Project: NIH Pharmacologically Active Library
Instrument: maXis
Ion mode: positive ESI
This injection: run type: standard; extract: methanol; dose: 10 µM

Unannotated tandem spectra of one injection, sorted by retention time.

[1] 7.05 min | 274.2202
132.084 (24), 154.079 (22), 181.108 (22), 228.868 (24), 242.159 (39), 244.174 (29), 258.183 (100), 258.855 (24), 259.187 (72), 274.217 (73)

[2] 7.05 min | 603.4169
117.087 (93), 118.872 (62), 147.111 (74), 184.888 (60), 247.929 (100), 252.140 (60), 292.911 (76), 375.155 (64), 471.535 (93), 513.368 (62)

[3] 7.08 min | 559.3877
124.117 (66), 218.075 (81), 275.193 (76), 305.094 (75), 308.986 (80), 334.212 (78), 427.153 (100), 503.545 (85), 509.323 (66), 518.845 (85)

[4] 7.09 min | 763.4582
215.032 (30), 231.144 (27), 324.205 (30), 329.242 (30), 445.237 (30), 467.107 (32), 617.395 (32), 685.426 (100), 686.430 (54), 759.843 (42)

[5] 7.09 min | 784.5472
118.085 (15), 122.097 (100), 123.097 (29), 124.083 (21), 435.212 (15), 439.203 (18), 447.256 (14), 495.273 (14), 685.441 (39), 781.509 (18)

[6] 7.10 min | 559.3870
109.102 (21), 122.099 (16), 170.094 (17), 357.162 (16), 391.273 (17), 432.037 (17), 443.091 (17), 488.400 (18), 555.141 (18), 559.380 (100)

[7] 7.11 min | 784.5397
58.996 (25), 122.097 (100), 123.098 (41), 282.953 (23), 392.333 (23), 449.730 (24), 551.313 (26), 607.394 (38), 684.482 (23), 685.435 (34)

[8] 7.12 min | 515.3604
105.072 (19), 137.094 (19), 163.147 (18), 201.158 (18), 291.096 (18), 411.274 (23), 472.361 (21), 497.370 (18), 512.364 (18), 515.353 (100)

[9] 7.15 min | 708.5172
209.015 (25), 231.092 (25), 384.154 (32), 427.745 (25), 495.264 (100), 496.268 (44), 551.328 (46), 552.334 (55), 607.378 (63), 609.396 (35)

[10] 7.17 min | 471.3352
155.101 (68), 158.949 (71), 184.891 (62), 202.167 (74), 230.999 (68), 283.127 (95), 386.117 (68), 424.237 (73), 469.342 (100), 469.372 (67)

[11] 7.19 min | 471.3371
164.947 (88), 186.891 (79), 219.107 (76), 233.160 (81), 309.171 (84), 314.309 (81), 352.790 (84), 421.132 (78), 469.402 (100), 471.334 (83)

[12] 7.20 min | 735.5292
49.924 (75), 149.141 (87), 186.108 (75), 313.811 (73), 345.268 (76), 354.099 (95), 368.359 (82), 441.228 (87), 678.030 (100), 733.548 (82)

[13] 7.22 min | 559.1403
109.104 (58), 143.096 (71), 161.947 (51), 225.039 (51), 347.242 (58), 357.162 (58), 445.653 (65), 482.878 (53), 484.795 (59), 557.356 (100)

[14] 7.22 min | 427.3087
95.089 (50), 111.038 (52), 196.111 (48), 212.097 (49), 222.031 (64), 247.828 (50), 340.671 (66), 349.283 (49), 387.256 (47), 427.305 (100)

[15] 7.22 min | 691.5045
205.112 (28), 278.232 (24), 309.203 (26), 441.228 (24), 682.925 (30), 687.435 (38), 688.442 (100), 689.431 (37), 689.484 (25), 691.496 (69)

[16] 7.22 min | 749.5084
186.124 (20), 211.104 (18), 233.175 (19), 298.892 (21), 387.283 (18), 495.278 (20), 685.433 (54), 686.439 (21), 747.009 (18), 749.503 (100)

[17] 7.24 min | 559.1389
185.994 (100), 220.952 (87), 235.170 (74), 247.105 (89), 272.144 (93), 273.228 (77), 281.171 (92), 283.053 (85), 289.908 (79), 557.318 (80)

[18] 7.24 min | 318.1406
114.009 (63), 116.004 (38), 120.084 (38), 133.101 (31), 141.021 (100), 142.030 (32), 143.017 (28), 144.024 (50), 161.098 (49), 178.120 (46)

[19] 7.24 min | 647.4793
185.888 (65), 218.922 (89), 236.797 (78), 248.955 (73), 277.217 (65), 386.242 (71), 417.216 (75), 428.787 (80), 555.455 (100), 561.385 (75)

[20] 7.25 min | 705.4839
359.056 (11), 383.134 (11), 439.202 (15), 442.801 (11), 551.331 (24), 552.329 (17), 607.383 (12), 663.449 (17), 703.445 (14), 705.475 (100)

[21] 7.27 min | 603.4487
183.101 (70), 331.188 (67), 479.307 (68), 497.263 (67), 500.491 (78), 518.396 (97), 520.142 (83), 562.348 (79), 564.417 (68), 601.584 (100)

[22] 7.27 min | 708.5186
383.138 (76), 398.217 (57), 495.269 (82), 496.268 (52), 552.340 (81), 607.394 (52), 608.372 (49), 663.446 (58), 705.472 (100), 706.460 (78)

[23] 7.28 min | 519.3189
133.978 (70), 220.075 (81), 237.149 (69), 254.106 (74), 278.129 (72), 285.167 (89), 289.241 (100), 296.150 (69), 403.301 (76), 480.341 (87)

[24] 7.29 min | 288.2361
216.140 (7), 217.145 (7), 230.158 (19), 232.172 (10), 256.174 (12), 257.181 (11), 258.186 (18), 272.202 (100), 273.207 (38), 274.206 (8)

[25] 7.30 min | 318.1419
113.868 (17), 114.012 (94), 116.007 (39), 133.103 (31), 134.081 (20), 141.022 (100), 143.019 (56), 161.101 (55), 162.101 (18), 178.119 (16)

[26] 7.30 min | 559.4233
145.103 (53), 147.078 (58), 160.098 (49), 195.981 (45), 265.121 (52), 301.212 (100), 310.310 (45), 437.486 (49), 516.386 (53), 521.386 (48)

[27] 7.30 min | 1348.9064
336.847 (3), 421.030 (2), 445.381 (3), 526.347 (2), 541.065 (2), 685.433 (100), 686.180 (2), 686.437 (50), 687.438 (15), 688.429 (5)

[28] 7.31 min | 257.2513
61.005 (75), 82.016 (86), 130.060 (73), 145.074 (72), 149.139 (70), 156.079 (84), 169.085 (72), 171.112 (100), 189.071 (78), 223.105 (72)

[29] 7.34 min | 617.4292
184.883 (94), 191.019 (94), 213.176 (83), 217.112 (83), 319.005 (79), 321.277 (100), 346.864 (89), 461.493 (89), 578.351 (81), 615.527 (83)

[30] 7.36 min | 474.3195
174.032 (16), 250.063 (100), 251.066 (39), 306.126 (78), 307.129 (30), 310.120 (11), 362.188 (93), 363.191 (12), 471.358 (26), 472.364 (16)
